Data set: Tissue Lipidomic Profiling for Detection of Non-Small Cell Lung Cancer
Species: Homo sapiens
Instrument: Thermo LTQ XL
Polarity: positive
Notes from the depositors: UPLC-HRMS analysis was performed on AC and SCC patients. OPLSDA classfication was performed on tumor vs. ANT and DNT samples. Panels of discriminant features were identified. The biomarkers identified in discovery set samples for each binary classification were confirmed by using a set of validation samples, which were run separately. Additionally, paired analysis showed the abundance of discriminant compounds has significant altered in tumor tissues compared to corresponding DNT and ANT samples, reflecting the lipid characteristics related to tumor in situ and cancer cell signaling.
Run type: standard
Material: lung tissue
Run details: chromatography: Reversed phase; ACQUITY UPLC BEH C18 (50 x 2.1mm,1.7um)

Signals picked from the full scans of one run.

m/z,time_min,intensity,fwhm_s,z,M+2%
233.0600,0.13,7.1e4,14,-,-
759.2225,0.13,6.1e4,8,-,-
163.0866,0.13,5.7e4,11,-,-
429.3402,0.15,7.4e4,7,-,-
169.0971,0.15,6.4e4,7,-,-
186.1488,0.15,5.9e4,11,-,-
143.1179,0.18,6.2e4,18,-,-
143.9968,0.18,6.0e4,12,-,-
312.2533,0.21,6.5e4,11,-,-
361.3658,0.23,6.7e4,20,-,-
274.1051,0.25,6.7e4,13,-,-
444.4238,0.26,1.0e5,17,-,-
180.0866,0.26,7.1e4,9,-,-
357.3108,0.26,6.9e4,8,-,-
437.1932,0.28,8.6e4,15,-,-
374.3030,0.28,7.3e4,7,-,-
546.4885,0.28,6.9e4,9,-,-
202.1076,0.28,6.4e4,14,-,-
426.3217,0.30,7.8e4,8,-,-
188.1280,0.30,6.8e4,8,-,-
548.1623,0.30,6.4e4,8,-,-
105.9541,0.30,6.3e4,9,-,-
142.0863,0.32,6.4e4,19,-,-
180.0809,0.32,6.4e4,12,-,-
365.0817,0.32,6.3e4,15,-,-
161.0821,0.32,6.0e4,6,-,-
163.1117,0.32,5.5e4,8,-,-
357.0080,0.34,9.5e4,20,-,-
183.0918,0.34,7.2e4,8,-,-
158.0488,0.34,6.7e4,18,-,-
309.0192,0.34,6.0e4,13,-,-
154.0975,0.36,8.4e4,21,-,-
246.1222,0.36,6.7e4,14,-,-
451.3222,0.38,7.2e4,17,-,-
760.2228,0.38,6.6e4,7,-,-
198.1237,0.40,8.3e4,11,-,-
135.0553,0.40,7.6e4,18,-,-
181.1434,0.40,7.5e4,6,-,-
548.3464,0.42,2.8e5,6,2,-
423.0637,0.42,1.6e5,4,-,-
220.1695,0.42,9.7e4,13,-,-
469.4363,0.44,4.5e5,7,1,46
636.3981,0.44,3.2e5,7,2,-
614.3855,0.44,3.1e5,20,-,-
526.3330,0.44,2.9e5,9,-,-
570.3590,0.44,2.9e5,9,-,-
658.4115,0.44,2.6e5,15,-,-
680.4246,0.44,1.7e5,6,-,-
138.0549,0.46,4.9e5,7,-,-
327.2013,0.46,4.6e5,6,-,-
278.1962,0.46,4.5e5,5,-,-
194.1387,0.46,4.0e5,5,-,-
106.0867,0.46,3.9e5,6,-,-
316.2118,0.46,3.7e5,6,-,-
538.4579,0.46,3.6e5,5,-,-
415.4007,0.46,3.5e5,6,-,-
592.3719,0.46,3.5e5,6,-,-
132.1020,0.46,3.3e5,9,-,-
284.2066,0.46,2.9e5,7,-,-
487.3858,0.46,2.9e5,8,-,-
246.2063,0.46,2.7e5,5,-,-
226.0838,0.46,2.5e5,5,-,-
415.3641,0.46,2.0e5,5,-,-
325.2848,0.48,4.4e5,12,-,-
242.1750,0.48,4.3e5,8,-,-
278.2325,0.48,4.1e5,7,-,-
445.3753,0.48,3.9e5,7,-,-
200.2008,0.48,3.7e5,6,-,-
272.1854,0.48,3.6e5,5,-,-
327.2639,0.48,3.1e5,13,-,-
512.4175,0.48,3.0e5,6,-,-
299.2326,0.48,3.0e5,5,-,-
287.2327,0.48,2.9e5,6,-,-
163.1229,0.48,2.8e5,12,-,-
219.2092,0.48,2.8e5,5,-,-
157.0835,0.48,2.7e5,5,-,-
156.1383,0.48,2.6e5,11,-,-
300.2167,0.48,2.5e5,6,-,-
116.0708,0.48,2.1e5,11,-,-
274.2013,0.48,2.1e5,7,-,-
182.1904,0.48,2.1e5,5,-,-
287.2215,0.50,4.9e5,5,-,-
270.2177,0.50,4.9e5,7,-,-
312.2512,0.50,4.6e5,6,-,-
425.3371,0.50,4.5e5,7,-,-
500.4188,0.50,4.4e5,5,-,-
229.1911,0.50,4.3e5,6,-,-
265.1882,0.50,4.2e5,7,-,-
184.1695,0.50,4.2e5,9,-,-
273.1669,0.50,4.1e5,6,-,-
166.1590,0.50,3.9e5,6,-,-
173.1325,0.50,3.7e5,7,-,-
130.0863,0.50,3.6e5,9,-,-
259.2015,0.50,3.4e5,8,-,-
123.0806,0.50,3.2e5,9,-,-
167.1066,0.50,3.1e5,7,-,-
138.0913,0.50,3.0e5,12,-,-
200.1644,0.50,2.2e5,13,-,-
197.1172,0.50,2.1e5,7,-,-
124.1122,0.50,2.1e5,6,-,-
